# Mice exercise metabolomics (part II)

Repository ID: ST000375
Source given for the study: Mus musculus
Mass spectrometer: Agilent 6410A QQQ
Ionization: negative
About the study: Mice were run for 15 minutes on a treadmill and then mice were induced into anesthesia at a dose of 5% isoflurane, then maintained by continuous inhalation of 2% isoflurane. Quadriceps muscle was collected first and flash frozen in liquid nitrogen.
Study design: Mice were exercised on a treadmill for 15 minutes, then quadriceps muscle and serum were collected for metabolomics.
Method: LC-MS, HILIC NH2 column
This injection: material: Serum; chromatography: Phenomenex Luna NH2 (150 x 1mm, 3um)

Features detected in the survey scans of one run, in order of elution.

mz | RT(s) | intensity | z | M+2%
331.928 | 1536 | 9.4e2 | - | -
578.816 | 1536 | 8.8e2 | - | -
195.813 | 1537 | 1.2e3 | - | -
380.912 | 1537 | 1.0e3 | - | -
398.864 | 1537 | 9.8e2 | - | -
199.806 | 1537 | 9.6e2 | - | -
299.826 | 1537 | 9.5e2 | - | -
318.894 | 1537 | 6.9e2 | - | -
274.883 | 1538 | 1.2e3 | - | -
287.919 | 1539 | 2.0e3 | - | -
332.925 | 1539 | 1.7e3 | - | -
289.914 | 1539 | 1.1e3 | - | -
255.826 | 1539 | 1.0e3 | - | -
534.812 | 1540 | 1.3e3 | - | -
194.937 | 1540 | 1.1e3 | - | -
338.900 | 1541 | 1.7e3 | - | -
196.905 | 1541 | 1.5e3 | - | -
152.942 | 1541 | 9.3e2 | - | -
272.889 | 1542 | 1.6e3 | - | -
173.083 | 1542 | 7.2e2 | - | -
198.957 | 1543 | 1.2e3 | - | -
260.922 | 1543 | 1.2e3 | - | -
285.104 | 1543 | 1.0e3 | - | -
157.124 | 1543 | 9.8e2 | - | -
487.288 | 1543 | 7.8e2 | - | -
441.877 | 1543 | 7.1e2 | - | -
339.041 | 1544 | 6.8e2 | - | -
395.872 | 1545 | 1.1e3 | - | -
199.809 | 1545 | 1.0e3 | - | -
116.965 | 1545 | 9.5e2 | - | -
289.916 | 1546 | 1.1e3 | - | -
257.825 | 1546 | 8.6e2 | - | -
318.891 | 1546 | 8.6e2 | - | -
272.885 | 1548 | 1.5e3 | - | -
285.099 | 1548 | 9.7e2 | - | -
171.143 | 1548 | 6.9e2 | - | -
372.972 | 1549 | 7.6e2 | - | -
390.884 | 1549 | 7.3e2 | - | -
219.848 | 1549 | 6.8e2 | - | -
414.881 | 1550 | 1.1e3 | - | -
299.822 | 1550 | 8.4e2 | - | -
365.895 | 1550 | 8.1e2 | - | -
276.938 | 1551 | 1.3e3 | - | -
352.864 | 1551 | 1.1e3 | - | -
211.936 | 1551 | 8.4e2 | - | -
208.075 | 1552 | 1.3e3 | - | -
268.903 | 1552 | 6.5e2 | - | -
257.821 | 1554 | 1.0e3 | - | -
177.043 | 1554 | 6.5e2 | - | -
116.967 | 1555 | 8.3e2 | - | -
290.908 | 1555 | 8.2e2 | - | -
487.281 | 1555 | 6.9e2 | - | -
439.877 | 1556 | 1.3e3 | - | -
332.919 | 1557 | 1.7e3 | - | -
174.062 | 1557 | 7.5e2 | - | -
372.977 | 1557 | 7.0e2 | - | -
249.042 | 1558 | 1.8e3 | - | -
285.104 | 1558 | 1.2e3 | - | -
256.241 | 1558 | 6.7e2 | - | -
260.925 | 1559 | 1.3e3 | - | -
475.849 | 1559 | 1.1e3 | - | -
255.829 | 1559 | 1.0e3 | - | -
331.924 | 1559 | 1.0e3 | - | -
116.969 | 1559 | 9.5e2 | - | -
311.914 | 1560 | 1.7e3 | - | -
289.912 | 1560 | 1.1e3 | - | -
475.843 | 1560 | 1.0e3 | - | -
230.923 | 1560 | 9.7e2 | - | -
339.038 | 1560 | 6.6e2 | - | -
197.814 | 1561 | 1.5e3 | - | -
198.962 | 1561 | 1.5e3 | - | -
578.820 | 1561 | 1.0e3 | - | -
193.060 | 1561 | 8.9e2 | - | -
157.129 | 1562 | 1.1e3 | - | -
253.022 | 1562 | 7.0e2 | - | -
196.906 | 1563 | 1.3e3 | - | -
274.885 | 1563 | 1.2e3 | - | -
412.827 | 1563 | 6.7e2 | - | -
372.970 | 1563 | 6.6e2 | - | -
157.127 | 1564 | 1.1e3 | - | -
325.020 | 1564 | 8.0e2 | - | -
272.891 | 1565 | 1.5e3 | - | -
518.852 | 1566 | 1.2e3 | - | -
398.864 | 1566 | 8.9e2 | - | -
137.939 | 1566 | 6.8e2 | - | -
276.934 | 1567 | 1.6e3 | - | -
162.845 | 1567 | 1.2e3 | - | -
199.807 | 1567 | 9.4e2 | - | -
116.964 | 1567 | 7.7e2 | - | -
299.824 | 1568 | 8.8e2 | - | -
219.849 | 1568 | 8.3e2 | - | -
230.922 | 1568 | 8.3e2 | - | -
177.040 | 1568 | 8.2e2 | - | -
143.112 | 1568 | 7.9e2 | - | -
473.846 | 1568 | 7.6e2 | - | -
212.932 | 1568 | 7.5e2 | - | -
313.912 | 1569 | 1.5e3 | - | -
290.907 | 1569 | 7.8e2 | - | -
398.867 | 1570 | 9.5e2 | - | -
352.858 | 1570 | 9.1e2 | - | -
